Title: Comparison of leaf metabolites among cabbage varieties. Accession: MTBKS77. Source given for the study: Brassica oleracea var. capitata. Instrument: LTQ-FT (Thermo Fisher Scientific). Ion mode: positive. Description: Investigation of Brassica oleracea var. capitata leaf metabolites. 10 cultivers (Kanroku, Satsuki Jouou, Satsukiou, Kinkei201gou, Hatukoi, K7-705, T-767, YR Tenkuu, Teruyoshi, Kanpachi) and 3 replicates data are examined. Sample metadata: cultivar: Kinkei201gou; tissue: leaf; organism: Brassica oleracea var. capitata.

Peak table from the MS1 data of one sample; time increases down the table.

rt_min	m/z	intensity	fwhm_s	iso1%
20.21	469.353	4.9e4	84	-
20.21	294.263	1.2e4	22	-
20.21	1104.705	9.1e3	44	-
20.21	223.502	7.4e3	25	-
20.25	382.029	1.9e4	36	-
20.28	391.284	1.0e4	77	-
20.32	294.264	9.5e3	24	-
20.35	619.223	3.5e4	9	-
20.35	266.233	3.5e4	13	-
20.35	249.206	2.0e4	27	-
20.35	541.280	1.7e4	23	-
20.35	309.997	1.4e4	34	-
20.35	199.029	1.2e4	58	-
20.35	324.207	9.8e3	13	-
20.39	198.185	1.3e4	15	-
20.39	811.903	1.1e4	42	-
20.39	142.097	9.2e3	34	-
20.44	369.118	5.5e4	7	-
20.44	341.134	4.5e4	9	-
20.44	235.183	4.2e4	27	-
20.44	531.170	3.3e4	9	-
20.44	772.227	2.2e4	11	-
20.44	772.251	1.9e4	9	-
20.51	251.083	4.4e4	8	-
20.54	224.185	1.8e4	26	-
20.54	207.159	7.7e3	20	-
20.57	391.284	7.6e3	20	-
20.60	654.260	5.5e4	9	21
20.60	475.181	4.7e4	9	-
20.60	612.289	8.7e3	42	-
20.65	1495.784	1.2e4	29	-
20.65	834.408	8.3e3	26	-
20.69	810.453	9.4e3	148	64
20.72	369.118	3.1e4	8	-
20.72	249.206	1.5e4	15	-
20.72	610.305	8.2e3	66	-
20.76	418.023	3.0e4	8	-
20.76	742.255	1.7e4	11	-
20.76	819.415	8.8e3	29	-
20.79	382.029	2.0e4	9	-
20.79	380.037	1.3e4	55	-
20.82	381.035	2.7e4	32	-
20.82	308.000	1.3e4	22	-
20.82	294.264	1.2e4	25	-
20.82	811.903	1.1e4	49	-
20.82	239.211	9.8e3	112	-
20.88	378.039	4.0e4	98	-
20.88	267.236	8.6e3	25	-
20.91	609.270	4.8e4	275	-
20.91	224.185	1.7e4	11	-
20.91	198.185	1.2e4	18	-
20.94	325.138	3.2e4	6	-
21.00	325.139	5.3e4	8	-
21.00	916.386	3.2e4	12	44
21.00	308.110	2.1e4	12	-
21.00	575.196	1.8e4	7	-
21.00	382.029	1.8e4	14	-
21.00	308.106	1.3e4	14	-
21.03	473.201	4.2e4	10	-
21.03	490.228	2.4e4	10	-
21.06	224.185	1.9e4	51	-
21.06	249.206	1.8e4	12	-
21.10	1110.366	3.7e4	14	-
21.10	551.351	2.8e4	16	-
21.10	369.117	2.3e4	7	-
21.10	869.252	1.9e4	7	-
21.10	391.284	1.1e4	26	-
21.17	202.090	3.3e4	10	-
21.17	540.604	8.6e3	16	-
21.20	378.040	4.2e4	17	-
21.30	624.268	3.4e4	9	-
21.30	737.228	2.7e4	13	-
21.35	493.117	1.4e4	44	-
21.35	308.000	1.1e4	15	-
21.35	266.228	8.5e3	137	-
21.42	498.218	1.9e4	10	-
21.45	469.353	4.8e4	34	-
21.45	469.339	7.8e3	127	-
21.49	834.407	1.0e4	36	-
21.49	379.043	7.5e3	28	-
21.52	198.185	1.2e4	37	-
21.57	810.938	1.5e4	40	-
21.57	309.997	1.1e4	28	-
21.57	324.207	9.9e3	107	-
21.57	1102.621	9.6e3	126	-
21.61	727.362	1.1e4	20	-
21.68	446.291	1.6e4	10	-
21.68	812.418	9.1e3	11	-
21.68	1101.736	8.3e3	28	-
21.68	267.235	7.4e3	9	-
21.71	1104.704	1.1e4	94	-
21.71	640.286	1.0e4	46	-
21.74	758.250	5.3e4	11	-
21.74	294.264	9.1e3	36	-
21.79	540.946	4.6e4	178	-
21.79	382.029	2.2e4	43	-
21.79	811.878	7.7e3	45	-
21.83	308.000	1.3e4	30	-
21.86	381.035	2.9e4	26	-
21.86	249.206	2.2e4	17	-
